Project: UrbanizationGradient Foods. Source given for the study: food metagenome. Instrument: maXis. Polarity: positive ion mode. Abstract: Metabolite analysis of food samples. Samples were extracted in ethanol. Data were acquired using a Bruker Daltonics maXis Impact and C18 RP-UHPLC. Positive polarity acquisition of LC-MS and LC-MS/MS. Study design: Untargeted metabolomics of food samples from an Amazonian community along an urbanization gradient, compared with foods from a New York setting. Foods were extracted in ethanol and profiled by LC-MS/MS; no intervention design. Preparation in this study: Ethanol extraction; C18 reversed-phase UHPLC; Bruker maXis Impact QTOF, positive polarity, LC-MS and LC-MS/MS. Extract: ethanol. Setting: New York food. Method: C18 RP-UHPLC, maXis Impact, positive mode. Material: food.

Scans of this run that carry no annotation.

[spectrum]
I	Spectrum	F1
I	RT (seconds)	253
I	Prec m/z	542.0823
(286.0549 4)
(314.0413 8)
(331.0475 8)
(332.0543 8)
(333.0612 5)
(347.0365 11)
(347.0765 100)
(348.0816 20)
(349.0840 8)
(354.0369 6)
(369.0587 33)
(385.0239 4)
(403.0335 12)
(406.0170 4)
(419.9991 5)
(421.0427 26)
(422.0529 10)
(423.0489 5)
(425.0378 8)
(439.0545 38)
(440.0548 11)
(491.0545 6)

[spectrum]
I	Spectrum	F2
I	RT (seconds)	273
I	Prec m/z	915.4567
(141.0188 6)
(145.0536 3)
(159.0307 2)
(163.0621 3)
(285.1831 5)
(379.2998 11)
(380.3138 2)
(397.3112 100)
(398.3141 29)
(399.3169 6)
(413.3066 5)
(415.3230 50)
(416.3282 15)
(559.3741 3)

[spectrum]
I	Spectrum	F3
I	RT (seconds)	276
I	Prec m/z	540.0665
(330.0375 19)
(331.0450 2)
(345.0615 100)
(346.0667 11)
(347.0695 3)
(367.0420 19)
(368.0490 3)
(383.0118 3)
(384.0180 2)
(401.0182 10)
(415.0029 3)
(419.0290 23)
(420.0320 6)
(422.0261 2)
(433.0097 2)
(437.0399 46)
(438.0445 7)
(439.0506 2)
(461.0402 3)
(489.0399 2)
(521.0922 2)

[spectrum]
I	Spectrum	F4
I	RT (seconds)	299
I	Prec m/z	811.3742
(131.0341 9)
(141.0189 34)
(159.0279 8)
(173.1346 7)
(175.1477 11)
(177.0422 14)
(177.1646 9)
(187.1495 16)
(203.1804 51)
(204.1856 9)
(205.1591 8)
(223.1689 6)
(235.1331 5)
(247.1697 5)
(249.1838 7)
(375.3030 10)
(393.3143 31)
(395.3309 20)
(411.3264 35)
(412.3311 15)
(413.3398 7)
(421.3109 17)
(423.3272 6)
(439.3215 60)
(440.3216 20)
(457.3324 100)
(458.3349 27)
(459.3380 8)

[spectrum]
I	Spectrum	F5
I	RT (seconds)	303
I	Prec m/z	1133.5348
(111.0457 8)
(129.0588 11)
(145.0516 4)
(147.0663 17)
(163.0578 7)
(239.0928 11)
(261.1886 5)
(273.0948 4)
(293.1272 10)
(305.0905 6)
(309.1187 9)
(323.0994 5)
(393.3181 11)
(395.3313 6)
(411.3305 5)
(412.3289 4)
(413.3450 5)
(421.3015 4)
(439.3195 24)
(440.3297 6)
(457.2720 5)
(457.3314 100)
(458.3355 31)
(485.3236 5)
(503.3391 5)
(567.3697 10)
(568.3722 4)
(631.3848 6)

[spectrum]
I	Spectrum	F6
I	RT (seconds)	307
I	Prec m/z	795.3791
(131.0341 25)
(141.0192 100)
(142.0217 9)
(159.0298 41)
(175.1487 10)
(177.0401 29)
(177.1631 12)
(187.0245 29)
(189.1640 17)
(191.1452 9)
(203.1448 13)
(203.1798 31)
(233.0299 13)
(235.1727 15)
(247.1691 10)
(405.3163 35)
(413.3071 48)
(414.3061 13)
(423.3276 75)
(424.3297 19)
(425.3379 10)
(433.3092 9)
(441.3382 62)
(442.3409 22)
(451.3195 28)
(452.3259 16)
(469.3322 17)
(470.3374 11)

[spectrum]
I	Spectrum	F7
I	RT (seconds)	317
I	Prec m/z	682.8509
(177.0576 11)
(183.1478 6)
(203.1842 6)
(211.1457 9)
(260.0706 15)
(261.0733 7)
(262.0945 6)
(280.1640 7)
(290.0819 15)
(298.1754 9)
(310.2105 6)
(331.0819 100)
(332.0879 23)
(385.2437 12)
(409.1608 16)
(411.3214 6)
(437.1463 8)
(445.2384 7)
(457.3357 8)
(544.3164 6)
(622.0215 9)

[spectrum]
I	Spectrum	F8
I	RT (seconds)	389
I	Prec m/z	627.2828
(495.2572 1)
(507.2364 1)
(541.0109 1)
(542.0099 1)
(567.2619 13)
(568.2570 2)
(569.2655 1)
(624.0358 17)
(625.0264 2)
(627.2816 100)

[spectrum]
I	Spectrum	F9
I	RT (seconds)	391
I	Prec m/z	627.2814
(481.2246 2)
(542.0032 4)
(567.2623 14)
(568.2674 8)
(569.2650 2)
(623.0257 2)
(624.0341 35)
(625.0339 7)
(627.2791 100)

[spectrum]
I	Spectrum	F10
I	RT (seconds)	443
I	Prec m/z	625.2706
(393.9724 3)
(455.9870 3)
(475.9948 3)
(477.9904 6)
(540.0062 11)
(552.2380 3)
(558.0180 5)
(581.2786 3)
(622.0290 100)
(623.0329 25)
(625.2664 9)

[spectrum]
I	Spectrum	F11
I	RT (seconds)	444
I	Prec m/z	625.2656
(393.9718 3)
(413.9776 3)
(455.9888 3)
(475.9924 4)
(477.9913 6)
(540.0059 14)
(552.2404 3)
(558.0169 5)
(581.2789 2)
(622.0289 100)
(623.0318 24)
(625.2661 10)

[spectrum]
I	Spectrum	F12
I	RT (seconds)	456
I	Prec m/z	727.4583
(184.0760 4)
(727.4590 100)

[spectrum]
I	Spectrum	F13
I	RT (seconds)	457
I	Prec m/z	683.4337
(622.0327 2)
(683.4353 100)

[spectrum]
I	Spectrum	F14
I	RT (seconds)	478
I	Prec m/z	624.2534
(475.9938 2)
(477.9903 4)
(540.0076 10)
(558.0166 4)
(622.0291 100)

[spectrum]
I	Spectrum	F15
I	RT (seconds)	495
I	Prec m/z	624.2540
(455.9881 2)
(475.9904 2)
(477.9907 4)
(540.0058 10)
(558.0161 4)
(564.2357 3)
(622.0288 100)
(624.2558 3)

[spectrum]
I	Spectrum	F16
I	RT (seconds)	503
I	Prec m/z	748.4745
(86.0989 2)
(125.0007 3)
(137.0625 2)
(184.0745 100)
(185.0793 7)
(249.1854 4)
(277.1808 12)
(278.1808 3)
(313.2717 3)
(320.2213 2)
(351.2122 3)
(589.4446 11)
(590.4496 5)
(607.4636 4)
(608.4586 2)
(746.5999 9)
(748.4759 2)

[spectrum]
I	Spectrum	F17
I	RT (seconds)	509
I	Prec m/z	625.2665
(393.9708 3)
(413.9779 2)
(415.9731 2)
(455.9894 3)
(475.9929 4)
(477.9893 5)
(538.2573 4)
(540.0062 14)
(541.0085 2)
(558.0187 4)
(565.2454 3)
(622.0283 100)
(623.0322 25)
(625.2660 8)

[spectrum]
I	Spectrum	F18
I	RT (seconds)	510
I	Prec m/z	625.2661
(393.9715 4)
(415.9744 2)
(451.2143 3)
(455.9861 3)
(465.2281 3)
(466.2343 6)
(475.9930 4)
(477.9901 6)
(492.2175 3)
(493.2597 4)
(494.2643 2)
(503.2455 3)
(521.2556 6)
(522.2576 2)
(537.2497 2)
(538.2575 19)
(539.2611 7)
(540.0073 15)
(541.0080 3)
(558.0164 5)
(565.2444 14)
(566.2495 9)
(567.2543 2)
(581.2774 4)
(607.2514 4)
(622.0283 100)
(623.0311 25)
(625.2654 33)

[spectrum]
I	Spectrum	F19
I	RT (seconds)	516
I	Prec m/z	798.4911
(137.0620 8)
(184.0733 100)
(185.0741 9)
(249.1847 11)
(277.1809 43)
(278.1850 6)
(279.1862 3)
(295.1902 6)
(351.2276 4)
(611.4319 35)
(612.4347 20)
(657.4713 24)
(658.4772 16)
(752.4521 4)
(776.5161 3)
(796.6281 5)

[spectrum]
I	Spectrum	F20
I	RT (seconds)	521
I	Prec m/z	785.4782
(184.0742 100)
(535.2856 4)
(605.5535 10)
(782.5446 4)
(785.4811 79)

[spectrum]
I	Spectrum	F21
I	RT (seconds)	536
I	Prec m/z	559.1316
(223.0622 6)
(224.0630 2)
(225.0604 5)
(226.0459 2)
(227.0422 3)
(285.0100 4)
(286.0088 2)
(287.0083 4)
(299.0651 4)
(300.0623 3)
(301.0599 6)
(301.2200 1)
(355.0714 3)
(356.0730 3)
(357.0692 8)
(358.0698 4)
(373.1007 2)
(559.1319 100)

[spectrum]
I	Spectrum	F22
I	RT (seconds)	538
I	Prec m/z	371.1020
(73.0493 6)
(91.0588 7)
(147.0673 4)
(149.0458 8)
(151.0240 4)
(167.0578 11)
(169.0349 7)
(225.0437 8)
(265.0172 6)
(266.9981 28)
(267.9977 9)
(268.9794 12)
(269.9818 8)
(270.9763 4)
(278.9767 4)
(281.0541 11)
(282.0538 5)
(283.0349 15)
(285.0106 100)
(285.9861 4)
(286.0134 22)
(287.0101 22)
(299.0616 47)
(300.0617 17)
(301.0579 6)
(303.0199 7)
(355.0682 8)
(368.4289 4)

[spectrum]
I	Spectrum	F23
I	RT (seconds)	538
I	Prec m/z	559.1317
(149.0463 1)
(209.0321 1)
(223.0641 7)
(224.0633 3)
(225.0615 7)
(226.0456 2)
(227.0400 3)
(281.0533 1)
(283.0396 1)
(285.0104 2)
(286.0148 3)
(287.0080 4)
(288.0079 2)
(299.0629 3)
(300.0647 2)
(301.0601 6)
(302.0635 2)
(303.0613 1)
(305.0190 1)
(355.0729 3)
(356.0717 4)
(357.0703 9)
(358.0697 4)
(359.0679 1)
(361.0320 1)
(373.0978 2)
(375.0836 1)
(559.1312 100)

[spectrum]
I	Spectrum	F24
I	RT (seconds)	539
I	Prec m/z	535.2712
(175.1506 1)
(207.0338 1)
(223.0641 3)
(225.0443 4)
(285.0125 5)
(286.0141 2)
(299.0623 5)
(300.0613 1)
(355.0696 6)
(356.0691 1)
(371.1003 2)
(433.2035 2)
(434.2492 2)
(435.2546 4)
(436.2558 2)
(447.2225 6)
(448.2184 2)
(461.2517 1)
(462.2382 2)
(463.2870 2)
(506.2295 2)
(507.2759 10)
(508.2819 5)
(520.2483 1)
(533.3956 1)
(535.2707 100)

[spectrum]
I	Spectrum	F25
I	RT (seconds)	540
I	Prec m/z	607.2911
(447.2238 2)
(460.2250 3)
(461.2299 1)
(505.2239 1)
(506.2498 1)
(533.2560 15)
(534.2538 6)
(535.2679 11)
(536.2809 4)
(537.2739 1)
(550.2578 4)
(551.2687 1)
(579.2935 1)
(607.2913 100)

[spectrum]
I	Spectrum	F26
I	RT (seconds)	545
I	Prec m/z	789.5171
(109.1032 4)
(135.1192 4)
(145.0518 3)
(147.1196 4)
(173.1337 3)
(184.0744 100)
(185.0773 6)
(229.1444 8)
(261.2189 4)
(269.1762 7)
(275.2011 7)
(309.2090 3)
(335.2581 49)
(336.2623 6)
(349.2364 7)
(489.3651 4)
(529.3887 10)
(569.4159 7)
(570.4211 3)
(603.5404 7)
(605.5505 22)
(606.5545 13)
(609.4557 11)
(610.4518 8)
(628.4600 3)
(786.4852 6)
(786.6015 4)
(787.5939 4)

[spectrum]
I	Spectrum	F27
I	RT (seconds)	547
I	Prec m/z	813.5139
(184.0746 60)
(185.0800 3)
(208.0024 2)
(335.2617 2)
(336.2686 2)
(519.2947 9)
(535.2942 6)
(536.2922 3)
(631.5685 4)
(633.5892 1)
(813.5103 100)

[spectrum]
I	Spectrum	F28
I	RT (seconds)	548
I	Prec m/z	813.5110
(86.0985 4)
(184.0745 100)
(185.0766 8)
(207.9982 3)
(313.2762 3)
(519.2835 8)
(535.2881 5)
(631.5649 8)
(811.5151 2)
(813.5101 88)

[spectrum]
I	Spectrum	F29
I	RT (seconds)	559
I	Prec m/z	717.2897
(184.0741 92)
(185.0779 7)
(542.4841 6)
(575.5045 30)
(576.5005 6)
(577.5177 12)
(612.2197 7)
(628.2261 8)
(629.2702 46)
(630.2833 43)
(631.2910 11)
(657.2752 7)
(685.2662 6)
(717.2910 100)

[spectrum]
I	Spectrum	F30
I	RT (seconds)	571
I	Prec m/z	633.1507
(223.0647 7)
(224.0647 4)
(225.0598 4)
(226.0468 2)
(227.0421 2)
(281.0536 1)
(283.0498 2)
(285.0122 3)
(286.0127 2)
(287.0084 4)
(297.0823 2)
(299.0623 6)
(300.0634 3)
(301.0603 6)
(355.0713 8)
(356.0707 8)
(357.0686 17)
(358.0689 5)
(359.0283 2)
(360.0282 2)
(361.0292 3)
(371.1027 3)
(372.1023 2)
(373.0951 3)
(374.1050 2)
(431.0889 2)
(559.2648 2)
(633.1505 100)

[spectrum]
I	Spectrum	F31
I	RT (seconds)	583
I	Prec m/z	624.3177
(393.9720 2)
(475.9953 2)
(477.9898 4)
(540.0067 10)
(558.0192 4)
(561.2866 16)
(562.2900 7)
(593.2756 2)
(621.3076 68)
(622.0287 100)
(622.3115 33)

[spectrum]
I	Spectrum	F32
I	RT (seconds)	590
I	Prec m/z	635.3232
(433.2368 1)
(447.2236 1)
(459.2160 1)
(460.2177 1)
(461.2367 2)
(462.2305 1)
(515.2452 1)
(519.2437 1)
(533.2601 1)
(534.2692 1)
(535.2687 1)
(561.2885 20)
(562.2891 9)
(563.3018 6)
(564.3049 2)
(565.3026 1)
(589.2832 1)
(607.2953 2)
(608.2935 1)
(633.4899 1)
(635.3240 100)

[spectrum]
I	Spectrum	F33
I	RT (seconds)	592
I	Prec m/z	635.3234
(459.2208 1)
(460.2217 2)
(461.2323 2)
(462.2431 1)
(473.2300 1)
(487.2573 1)
(515.2444 1)
(517.2608 1)
(518.2396 1)
(533.2612 2)
(534.2629 2)
(535.2656 1)
(561.2875 23)
(562.2866 9)
(563.2993 9)
(564.2997 3)
(565.3102 1)
(589.2843 2)
(590.2893 1)
(606.2864 1)
(607.2926 3)
(608.2917 2)
(633.4744 1)
(635.3237 100)

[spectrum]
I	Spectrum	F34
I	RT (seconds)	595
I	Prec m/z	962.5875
(337.2710 1)
(655.5729 1)
(681.3481 8)
(682.3665 2)
(683.3591 6)
(684.3667 2)
(794.5043 1)
(799.5444 1)
(800.5346 1)
(959.5731 3)
(960.5774 2)
(962.5881 100)

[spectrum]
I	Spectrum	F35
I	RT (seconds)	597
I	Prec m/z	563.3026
(282.2764 5)
(310.3163 6)
(461.2390 6)
(535.3169 9)
(536.3115 6)
(561.3118 5)
(561.3861 6)
(563.3039 100)

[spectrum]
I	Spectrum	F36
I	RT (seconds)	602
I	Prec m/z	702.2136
(149.0464 10)
(167.0557 6)
(184.0744 71)
(223.0639 40)
(224.0650 13)
(225.0440 20)
(267.0015 6)
(281.0521 13)
(285.0107 32)
(286.0105 7)
(287.0074 5)
(297.0831 6)
(299.0632 55)
(300.0628 15)
(301.0596 8)
(341.0184 10)
(355.0707 100)
(356.0714 33)
(357.0686 17)
(359.0287 44)
(360.0279 13)
(361.0258 9)
(371.1004 25)
(372.1042 9)
(373.0875 6)
(429.0890 22)
(430.0911 9)
(431.0885 6)

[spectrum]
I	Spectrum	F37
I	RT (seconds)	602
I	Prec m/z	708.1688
(167.0578 2)
(184.0737 22)
(185.0778 4)
(223.0650 5)
(224.0656 2)
(225.0421 1)
(225.0611 2)
(268.9973 1)
(283.0493 2)
(287.0055 3)
(299.0647 4)
(300.0597 3)
(301.0589 3)
(302.0616 2)
(355.0707 3)
(356.0729 6)
(357.0684 9)
(358.0692 8)
(359.0266 3)
(359.0680 2)
(360.0286 3)
(361.0281 4)
(362.0308 2)
(374.0990 2)
(431.0907 2)
(432.0847 2)
(571.4746 3)
(708.1694 100)

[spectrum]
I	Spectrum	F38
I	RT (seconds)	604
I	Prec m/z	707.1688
(73.0486 3)
(125.0021 2)
(184.0740 100)
(185.0755 13)
(186.0796 3)
(223.0654 5)
(224.0655 3)
(225.0575 4)
(226.0471 3)
(281.0532 3)
(285.0097 4)
(286.0172 2)
(287.0097 4)
(299.0607 9)
(300.0621 6)
(301.0609 6)
(355.0688 13)
(356.0703 8)
(357.0685 15)
(358.0686 5)
(359.0303 5)
(360.0259 3)
(361.0289 8)
(373.1025 2)
(429.0904 4)
(431.0848 5)
(571.4747 3)
(707.1702 84)

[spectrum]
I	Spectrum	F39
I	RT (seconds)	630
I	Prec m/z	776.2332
(167.0555 7)
(184.0740 41)
(223.0648 29)
(224.0654 7)
(225.0449 10)
(281.0513 11)
(285.0102 21)
(297.0841 10)
(299.0627 48)
(300.0632 12)
(301.0593 6)
(335.2608 7)
(337.2744 10)
(341.0183 8)
(355.0710 100)
(356.0711 32)
(357.0693 17)
(359.0281 33)
(360.0302 11)
(361.0270 8)
(371.1025 37)
(372.1030 9)
(373.0926 8)
(415.0389 7)
(429.0893 20)
(430.0863 10)
(445.1215 9)
(773.5219 5)

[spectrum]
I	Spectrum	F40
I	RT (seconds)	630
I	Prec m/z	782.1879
(184.0741 100)
(185.0768 6)
(223.0647 3)
(299.0622 4)
(300.0663 2)
(301.0602 4)
(355.0693 4)
(356.0722 6)
(357.0714 7)
(358.0705 4)
(361.0261 3)
(373.0962 3)
(782.1882 52)

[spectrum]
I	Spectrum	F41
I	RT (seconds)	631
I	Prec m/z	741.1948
(73.0490 6)
(147.0669 9)
(149.0463 25)
(167.0568 31)
(184.0746 50)
(221.0856 8)
(225.0422 17)
(239.0954 30)
(240.0971 8)
(281.0497 20)
(285.0082 8)
(299.0629 100)
(300.0619 26)
(301.0608 14)
(341.0172 13)
(344.9789 16)
(355.0703 25)
(356.0726 8)
(359.0302 61)
(360.0302 18)
(361.0271 5)
(415.0365 27)
(416.0377 11)
(417.0338 9)
(429.0882 9)
(503.1062 8)
(601.5181 10)
(602.5134 5)

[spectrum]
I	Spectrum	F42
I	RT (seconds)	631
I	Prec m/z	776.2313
(149.0456 7)
(167.0557 6)
(184.0742 82)
(223.0645 31)
(225.0453 17)
(281.0520 12)
(285.0117 15)
(297.0829 12)
(299.0631 46)
(300.0653 13)
(301.0577 10)
(341.0180 9)
(355.0703 100)
(356.0717 24)
(357.0683 22)
(359.0300 32)
(360.0287 15)
(361.0232 8)
(371.1011 19)
(372.1051 11)
(373.0919 10)
(387.2889 8)
(415.0365 7)
(429.0876 18)
(430.0907 9)
(445.1225 8)
(773.5118 6)
(774.5223 6)

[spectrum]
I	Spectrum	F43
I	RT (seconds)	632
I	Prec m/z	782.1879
(184.0745 100)
(185.0776 4)
(357.0677 2)
(782.1904 13)

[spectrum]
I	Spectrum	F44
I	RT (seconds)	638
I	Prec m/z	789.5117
(184.0746 100)
(185.0785 8)
(511.2872 5)
(512.2951 2)
(533.2759 8)
(613.4762 3)
(651.5304 3)
(786.5955 9)
(787.5377 7)
(787.5981 7)
(789.5115 56)

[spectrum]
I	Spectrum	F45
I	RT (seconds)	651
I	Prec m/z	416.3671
(122.0752 5)
(150.0692 32)
(151.0757 100)
(152.0808 20)
(164.0852 4)
(177.0893 8)
(191.1087 16)
(192.1094 5)
(416.3630 24)

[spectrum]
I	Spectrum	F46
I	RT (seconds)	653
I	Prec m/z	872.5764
(87.0452 3)
(533.4159 5)
(649.4180 3)
(745.4988 2)
(804.5446 2)
(812.5129 4)
(849.5646 3)
(872.5770 100)

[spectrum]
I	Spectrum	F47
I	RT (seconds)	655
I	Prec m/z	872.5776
(417.2299 5)
(533.4207 8)
(645.5482 8)
(646.5424 4)
(804.5598 4)
(812.5062 7)
(813.5224 7)
(872.5714 100)

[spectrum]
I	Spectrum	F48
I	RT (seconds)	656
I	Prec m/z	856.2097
(223.0627 9)
(224.0647 4)
(225.0615 5)
(282.0545 3)
(285.0115 7)
(286.0097 3)
(287.0112 4)
(299.0612 16)
(300.0634 6)
(301.0582 6)
(355.0694 25)
(356.0717 22)
(357.0687 29)
(358.0685 9)
(359.0312 10)
(360.0339 7)
(361.0264 10)
(371.1000 7)
(372.1011 9)
(373.0990 12)
(374.0990 7)
(429.0870 4)
(430.0870 4)
(431.0870 7)
(432.0922 5)
(445.1148 3)
(853.7291 4)
(856.2068 100)

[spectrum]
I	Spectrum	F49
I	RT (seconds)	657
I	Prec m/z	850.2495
(149.0435 4)
(167.0564 11)
(223.0647 24)
(224.0693 4)
(225.0440 7)
(281.0515 12)
(285.0117 12)
(286.0123 5)
(297.0828 11)
(299.0614 38)
(300.0641 8)
(301.0590 6)
(341.0180 7)
(355.0715 100)
(356.0710 33)
(357.0686 17)
(359.0301 35)
(360.0313 10)
(361.0283 7)
(371.1008 35)
(372.1025 10)
(373.0938 8)
(415.0370 4)
(429.0891 25)
(430.0911 11)
(431.0877 5)
(445.1194 9)
(446.1226 6)

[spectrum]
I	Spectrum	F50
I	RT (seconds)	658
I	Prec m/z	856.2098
(167.0564 5)
(223.0648 6)
(224.0624 4)
(225.0446 4)
(225.0622 6)
(285.0102 6)
(287.0099 7)
(299.0674 10)
(300.0625 10)
(301.0575 9)
(343.0105 4)
(355.0714 32)
(356.0709 14)
(357.0695 26)
(358.0698 14)
(359.0333 10)
(359.0706 4)
(360.0296 7)
(361.0303 11)
(371.0992 7)
(372.1007 10)
(373.0995 10)
(374.0981 5)
(375.0974 4)
(429.0889 8)
(431.0919 8)
(853.7191 5)
(856.2072 100)

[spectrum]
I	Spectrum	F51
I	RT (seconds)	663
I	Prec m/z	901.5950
(258.1630 2)
(305.9864 4)
(475.2878 6)
(645.5523 2)
(707.4550 3)
(901.5945 100)
